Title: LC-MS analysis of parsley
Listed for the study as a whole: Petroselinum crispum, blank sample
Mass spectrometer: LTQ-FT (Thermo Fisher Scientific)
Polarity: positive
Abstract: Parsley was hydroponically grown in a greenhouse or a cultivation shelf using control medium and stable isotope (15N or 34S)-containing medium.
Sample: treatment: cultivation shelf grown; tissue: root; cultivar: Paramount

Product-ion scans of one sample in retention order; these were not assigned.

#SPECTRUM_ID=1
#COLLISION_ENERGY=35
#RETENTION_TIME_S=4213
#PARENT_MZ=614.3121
mz	Height
596.313	100
581.379	64
418.291	30
582.478	23
436.200	21
467.306	14
453.139	10
549.338	10
595.226	10
563.753	8
485.191	7
532.482	7
550.591	6
554.373	6
533.417	5
564.661	5
552.302	4
578.208	4
184.930	4
539.271	4
372.186	3
272.965	3
493.122	3
521.290	3
END

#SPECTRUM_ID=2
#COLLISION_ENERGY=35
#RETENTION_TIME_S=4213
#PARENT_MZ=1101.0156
mz	Height
1082.386	100
498.288	87
551.199	80
1012.828	75
739.465	73
1050.881	70
403.396	64
945.571	57
1006.641	57
404.349	52
752.845	50
917.473	46
1025.707	41
898.590	35
550.249	24
570.650	18
END

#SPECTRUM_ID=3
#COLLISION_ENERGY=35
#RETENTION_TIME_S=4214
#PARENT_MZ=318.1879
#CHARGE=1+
mz	Height
180.100	100
272.203	78
230.262	71
300.232	65
301.284	48
258.243	34
175.026	27
130.070	25
155.067	22
231.852	21
273.243	20
290.211	20
217.264	18
284.115	17
234.221	17
160.008	15
132.040	15
118.992	14
215.171	12
157.064	11
275.168	11
203.059	10
192.215	10
259.251	9
130.845	8
206.120	8
263.157	8
254.281	7
END

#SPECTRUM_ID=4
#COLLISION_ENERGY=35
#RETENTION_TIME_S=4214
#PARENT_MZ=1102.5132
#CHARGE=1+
mz	Height
1084.589	100
971.813	80
550.488	61
476.168	35
403.167	21
534.335	18
1038.340	16
END

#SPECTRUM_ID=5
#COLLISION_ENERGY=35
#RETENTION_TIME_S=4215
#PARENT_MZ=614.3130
mz	Height
596.452	100
581.306	61
418.364	39
582.371	32
436.278	25
467.313	22
595.818	13
453.244	12
484.583	11
553.394	10
594.966	8
485.385	8
597.486	8
371.949	6
564.385	6
549.528	6
539.596	5
438.124	4
483.790	4
322.207	4
452.066	3
454.454	3
421.408	3
269.173	3
521.332	3
577.564	3
570.678	3
593.240	3
END

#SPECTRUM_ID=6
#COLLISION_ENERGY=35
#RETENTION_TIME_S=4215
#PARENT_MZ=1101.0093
mz	Height
372.776	100
1082.676	95
689.590	75
366.130	53
969.371	51
779.656	43
758.506	38
866.845	38
551.171	24
904.738	24
550.260	16
END

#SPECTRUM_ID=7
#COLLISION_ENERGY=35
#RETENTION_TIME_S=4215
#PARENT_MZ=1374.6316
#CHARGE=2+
mz	Height
1375.216	100
END

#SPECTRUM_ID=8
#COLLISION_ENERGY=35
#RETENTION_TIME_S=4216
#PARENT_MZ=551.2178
mz	Height
403.271	100
404.272	28
421.162	12
475.301	8
END

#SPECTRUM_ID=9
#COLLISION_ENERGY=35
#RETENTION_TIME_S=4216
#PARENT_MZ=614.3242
mz	Height
596.485	100
595.877	72
418.210	62
581.323	47
436.244	28
467.301	27
582.417	26
549.521	15
553.451	15
521.628	13
564.339	13
539.252	12
420.449	12
453.127	11
485.250	11
577.281	9
252.300	8
538.336	8
307.918	8
291.057	8
244.266	7
245.208	7
307.079	6
554.488	6
571.273	6
402.093	5
570.401	5
279.130	5
END

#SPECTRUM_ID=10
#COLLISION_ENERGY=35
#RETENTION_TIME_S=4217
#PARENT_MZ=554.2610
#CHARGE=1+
mz	Height
406.317	100
407.304	49
405.321	42
404.330	15
424.289	10
478.304	9
479.308	7
403.472	6
423.323	5
425.281	4
END

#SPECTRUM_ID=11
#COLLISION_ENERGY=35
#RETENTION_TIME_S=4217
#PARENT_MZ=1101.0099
mz	Height
550.189	100
551.229	83
1082.318	58
403.333	37
1027.053	32
1050.586	14
373.389	14
757.985	13
986.895	10
648.666	10
1025.651	10
793.547	9
1057.038	8
372.045	8
1083.007	7
823.498	7
857.593	7
594.355	6
660.485	6
806.610	6
476.416	5
989.716	4
END

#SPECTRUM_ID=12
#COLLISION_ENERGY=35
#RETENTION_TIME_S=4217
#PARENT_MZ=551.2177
mz	Height
403.284	100
404.291	23
421.121	11
475.290	8
END

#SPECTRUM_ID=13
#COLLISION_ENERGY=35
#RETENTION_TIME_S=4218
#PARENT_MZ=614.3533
mz	Height
596.352	100
418.306	48
581.317	41
582.242	24
436.227	13
564.391	12
307.203	12
539.162	9
549.559	8
595.217	7
467.378	7
485.253	6
540.435	6
597.385	5
438.465	5
420.407	5
291.170	4
260.069	4
541.059	4
446.077	4
604.857	3
425.480	3
550.554	3
452.301	3
548.568	3
END

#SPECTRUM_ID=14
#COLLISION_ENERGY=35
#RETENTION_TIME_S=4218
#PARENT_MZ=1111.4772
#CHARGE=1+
mz	Height
1092.817	100
932.715	64
1035.444	56
681.419	56
948.549	51
740.632	49
963.535	46
525.551	45
760.580	43
945.603	41
803.496	37
550.449	35
513.541	22
809.374	21
833.355	17
998.415	14
END

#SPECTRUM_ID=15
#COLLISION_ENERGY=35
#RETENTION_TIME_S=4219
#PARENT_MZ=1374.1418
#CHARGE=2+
mz	Height
1162.919	100
1356.701	41
END

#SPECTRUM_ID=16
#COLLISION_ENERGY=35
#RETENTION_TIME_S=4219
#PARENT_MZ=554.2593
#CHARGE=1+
mz	Height
406.299	100
407.292	61
405.343	44
404.464	20
424.136	11
478.428	9
479.410	5
425.175	5
403.326	5
423.122	4
536.426	3
END

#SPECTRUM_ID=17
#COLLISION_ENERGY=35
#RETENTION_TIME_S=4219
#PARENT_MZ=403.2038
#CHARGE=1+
mz	Height
215.074	100
300.210	81
242.234	63
265.107	29
357.280	13
169.010	8
162.127	7
288.256	6
155.105	6
144.073	4
328.242	3
145.085	3
369.420	3
END

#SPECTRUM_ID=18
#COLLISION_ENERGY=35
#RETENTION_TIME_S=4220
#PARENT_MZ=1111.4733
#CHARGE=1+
mz	Height
803.805	100
981.258	64
1092.547	55
1093.395	34
872.684	30
947.558	27
726.390	25
802.440	25
992.476	20
931.524	19
430.289	17
940.512	17
532.594	16
550.342	15
END

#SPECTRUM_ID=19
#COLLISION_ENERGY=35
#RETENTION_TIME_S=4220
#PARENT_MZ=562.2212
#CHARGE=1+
mz	Height
384.246	100
487.241	66
272.199	23
544.264	19
459.315	15
291.232	6
518.398	5
469.301	5
356.288	4
441.314	3
245.161	3
273.207	3
END

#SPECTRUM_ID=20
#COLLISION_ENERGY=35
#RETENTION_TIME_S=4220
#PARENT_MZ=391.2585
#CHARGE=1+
mz	Height
159.067	100
374.344	36
130.048	27
142.052	15
373.310	7
113.995	6
184.040	4
END

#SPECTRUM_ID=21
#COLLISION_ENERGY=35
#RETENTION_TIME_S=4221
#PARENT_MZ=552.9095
mz	Height
405.291	100
404.328	18
403.370	13
477.201	9
423.233	8
406.268	7
END

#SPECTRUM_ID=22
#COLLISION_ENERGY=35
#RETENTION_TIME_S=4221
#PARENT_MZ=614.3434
mz	Height
596.570	100
581.387	62
418.151	58
595.947	53
582.482	33
436.377	15
467.260	14
453.466	10
485.332	10
454.438	8
564.429	8
539.162	8
549.798	7
306.165	7
554.551	6
577.128	6
471.662	5
435.723	5
540.596	5
406.341	5
488.299	5
507.554	5
563.316	5
452.688	5
492.250	5
570.393	4
371.055	4
546.736	4
END

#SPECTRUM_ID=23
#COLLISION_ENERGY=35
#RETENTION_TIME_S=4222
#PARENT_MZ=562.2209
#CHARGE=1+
mz	Height
384.275	100
487.307	94
272.252	26
544.414	24
459.263	23
291.186	13
356.275	6
505.284	5
518.379	5
441.326	4
245.222	4
469.165	4
349.243	3
534.252	3
END

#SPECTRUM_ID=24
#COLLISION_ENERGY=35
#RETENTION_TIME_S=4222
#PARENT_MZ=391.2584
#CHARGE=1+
mz	Height
158.977	100
374.246	43
129.984	22
141.997	12
373.317	10
184.057	5
113.972	3
END

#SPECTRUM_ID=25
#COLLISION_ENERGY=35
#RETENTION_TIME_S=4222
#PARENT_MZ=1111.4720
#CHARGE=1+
mz	Height
1092.617	100
834.603	73
1036.168	63
736.904	59
END

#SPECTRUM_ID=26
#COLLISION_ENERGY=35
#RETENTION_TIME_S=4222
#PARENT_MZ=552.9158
mz	Height
405.312	100
404.459	25
403.290	12
423.182	8
406.381	8
477.279	8
422.397	3
END

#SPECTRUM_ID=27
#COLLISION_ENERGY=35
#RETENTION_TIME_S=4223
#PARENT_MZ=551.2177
mz	Height
403.297	100
404.259	30
421.117	11
475.271	8
END

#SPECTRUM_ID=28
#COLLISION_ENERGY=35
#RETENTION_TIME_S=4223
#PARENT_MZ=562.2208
mz	Height
384.249	100
487.295	65
544.363	21
272.173	21
459.289	12
290.996	7
518.356	7
469.425	5
245.187	5
356.206	4
END

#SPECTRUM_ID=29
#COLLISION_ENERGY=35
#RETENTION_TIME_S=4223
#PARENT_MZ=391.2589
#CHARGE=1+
mz	Height
159.036	100
374.274	42
129.964	27
373.434	13
142.071	12
114.065	4
184.102	3
END

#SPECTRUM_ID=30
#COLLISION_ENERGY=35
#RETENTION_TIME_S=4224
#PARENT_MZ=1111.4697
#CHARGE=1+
mz	Height
804.459	100
1067.625	79
963.812	75
1095.348	72
903.559	67
1050.603	66
976.383	63
862.738	60
409.041	57
983.920	44
1013.367	37
403.468	34
917.545	33
END

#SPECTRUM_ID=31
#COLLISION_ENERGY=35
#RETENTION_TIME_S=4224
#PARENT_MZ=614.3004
mz	Height
596.345	100
581.409	45
418.128	38
582.360	23
563.348	15
595.456	13
453.468	9
467.337	9
436.437	9
549.576	9
539.506	9
468.269	7
578.513	6
452.280	6
291.207	6
580.402	5
577.490	5
397.065	5
307.017	4
570.293	4
367.372	4
425.322	4
343.967	4
564.517	3
520.455	3
541.516	3
469.090	3
245.226	3
END

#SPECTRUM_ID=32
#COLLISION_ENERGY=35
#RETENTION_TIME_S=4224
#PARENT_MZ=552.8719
mz	Height
405.328	100
404.422	23
403.314	12
423.173	10
477.327	8
406.309	4
END

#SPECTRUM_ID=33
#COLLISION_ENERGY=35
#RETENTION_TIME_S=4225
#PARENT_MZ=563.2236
mz	Height
384.303	100
487.249	90
488.260	29
272.181	27
385.316	23
544.314	23
459.288	16
545.393	11
291.159	8
244.958	7
273.238	6
518.398	6
356.309	5
460.242	5
441.247	4
469.270	4
367.370	4
415.358	4
274.255	4
264.235	3
END

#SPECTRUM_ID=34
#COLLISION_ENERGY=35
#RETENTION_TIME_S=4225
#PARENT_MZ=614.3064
mz	Height
581.291	100
596.584	75
595.908	63
418.316	55
436.197	37
485.271	26
582.391	17
467.237	16
453.339	14
553.691	14
539.142	13
585.334	13
521.291	13
564.480	12
563.787	12
291.230	9
452.044	9
597.784	9
402.351	7
340.212	7
548.758	6
476.453	6
439.201	6
578.397	6
353.796	5
334.147	5
562.956	5
437.254	5
END

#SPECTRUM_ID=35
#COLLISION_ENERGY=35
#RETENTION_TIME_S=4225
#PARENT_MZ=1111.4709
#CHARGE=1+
mz	Height
755.533	100
982.714	92
790.441	53
918.561	45
703.623	45
803.578	40
1033.189	37
550.559	36
734.099	34
1094.232	32
736.591	30
800.555	29
742.634	26
921.653	24
579.341	23
792.681	19
917.520	18
564.455	16
END

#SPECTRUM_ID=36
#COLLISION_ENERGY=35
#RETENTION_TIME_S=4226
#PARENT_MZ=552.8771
mz	Height
405.334	100
404.399	22
403.296	11
477.203	10
423.215	9
406.406	6
END

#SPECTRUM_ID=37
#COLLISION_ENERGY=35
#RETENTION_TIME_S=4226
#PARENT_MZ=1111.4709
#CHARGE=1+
mz	Height
1016.614	100
837.787	94
962.740	71
1095.486	63
754.479	47
1020.378	46
810.308	40
551.152	36
950.510	35
1080.261	35
1069.017	30
368.275	29
1094.622	27
869.048	23
1077.755	15
805.491	12
END

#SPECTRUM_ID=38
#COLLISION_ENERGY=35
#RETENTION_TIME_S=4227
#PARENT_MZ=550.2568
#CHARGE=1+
mz	Height
403.303	100
421.166	8
475.401	7
END

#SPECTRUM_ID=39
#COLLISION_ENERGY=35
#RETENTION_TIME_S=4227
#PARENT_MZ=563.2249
mz	Height
384.280	100
487.218	82
488.217	37
385.296	28
272.167	24
544.310	21
545.355	13
459.233	12
460.333	9
291.166	9
273.241	8
245.054	7
518.370	5
469.280	4
415.163	4
356.322	3
264.222	3
505.335	3
441.263	3
END

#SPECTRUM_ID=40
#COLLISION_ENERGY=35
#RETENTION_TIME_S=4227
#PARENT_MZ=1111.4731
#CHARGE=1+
mz	Height
739.243	100
1024.113	78
1037.778	73
965.625	51
1090.410	51
854.946	46
1094.555	41
1093.292	36
1064.535	35
659.353	32
868.544	25
819.844	24
1049.703	22
885.435	19
550.619	18
END

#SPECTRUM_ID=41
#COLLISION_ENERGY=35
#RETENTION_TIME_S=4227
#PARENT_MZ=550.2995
mz	Height
403.292	100
421.207	9
475.379	8
END

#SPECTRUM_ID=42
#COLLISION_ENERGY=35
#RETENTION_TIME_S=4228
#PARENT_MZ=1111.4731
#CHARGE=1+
mz	Height
789.293	100
803.369	51
1012.386	42
984.623	32
992.597	29
983.298	28
788.669	24
900.136	22
696.632	22
523.409	20
742.360	14
1020.767	10
457.348	9
752.451	8
END

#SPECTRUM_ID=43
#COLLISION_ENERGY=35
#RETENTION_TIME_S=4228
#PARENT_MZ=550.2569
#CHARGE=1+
mz	Height
403.310	100
421.176	9
475.326	9
END

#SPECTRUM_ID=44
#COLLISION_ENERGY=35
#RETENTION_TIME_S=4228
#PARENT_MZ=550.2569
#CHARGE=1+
mz	Height
403.303	100
404.285	50
421.149	12
475.298	7
476.297	4
422.322	3
END

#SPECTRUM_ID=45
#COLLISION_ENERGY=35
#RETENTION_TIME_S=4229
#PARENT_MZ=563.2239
mz	Height
384.234	100
487.198	89
488.205	29
544.283	25
385.314	25
272.182	23
459.230	14
545.270	10
273.133	7
441.384	6
518.356	6
460.295	6
291.260	5
245.130	5
367.284	4
469.263	4
534.367	4
415.415	3
507.408	3
264.103	3
END

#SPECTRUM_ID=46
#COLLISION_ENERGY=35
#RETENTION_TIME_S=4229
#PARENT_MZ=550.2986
mz	Height
403.305	100
421.189	9
475.334	7
END

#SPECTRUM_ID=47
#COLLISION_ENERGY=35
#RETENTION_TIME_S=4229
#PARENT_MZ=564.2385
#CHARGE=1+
mz	Height
489.289	100
488.427	40
385.279	28
384.283	18
546.319	17
461.353	15
545.306	10
386.373	9
417.344	8
460.303	7
272.132	6
273.191	5
316.315	5
494.403	5
536.487	4
487.400	4
426.281	4
416.475	3
443.241	3
535.613	3
END

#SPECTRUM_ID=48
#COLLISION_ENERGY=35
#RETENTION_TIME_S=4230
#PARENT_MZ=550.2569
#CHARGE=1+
mz	Height
403.265	100
475.314	8
421.181	8
END

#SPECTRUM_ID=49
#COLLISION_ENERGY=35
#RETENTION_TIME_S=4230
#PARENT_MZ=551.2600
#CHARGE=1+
mz	Height
403.301	100
404.293	27
421.181	11
475.301	8
END

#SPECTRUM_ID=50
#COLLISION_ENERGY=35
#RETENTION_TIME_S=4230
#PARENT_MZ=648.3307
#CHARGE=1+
mz	Height
519.254	100
373.251	66
341.185	16
416.350	14
223.160	12
327.142	11
573.433	9
399.352	8
315.170	7
502.393	7
630.569	5
274.141	5
501.480	4
444.268	4
381.253	4
191.186	3
END

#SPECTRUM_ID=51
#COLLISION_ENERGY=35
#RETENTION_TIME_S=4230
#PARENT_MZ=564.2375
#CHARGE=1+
mz	Height
489.263	100
488.383	25
385.267	18
546.340	16
384.369	14
461.358	14
417.361	9
545.276	8
386.328	8
272.252	5
494.329	5
460.259	4
443.369	4
487.589	4
273.222	4
536.409	4
520.406	3
507.428	3
471.419	3
END
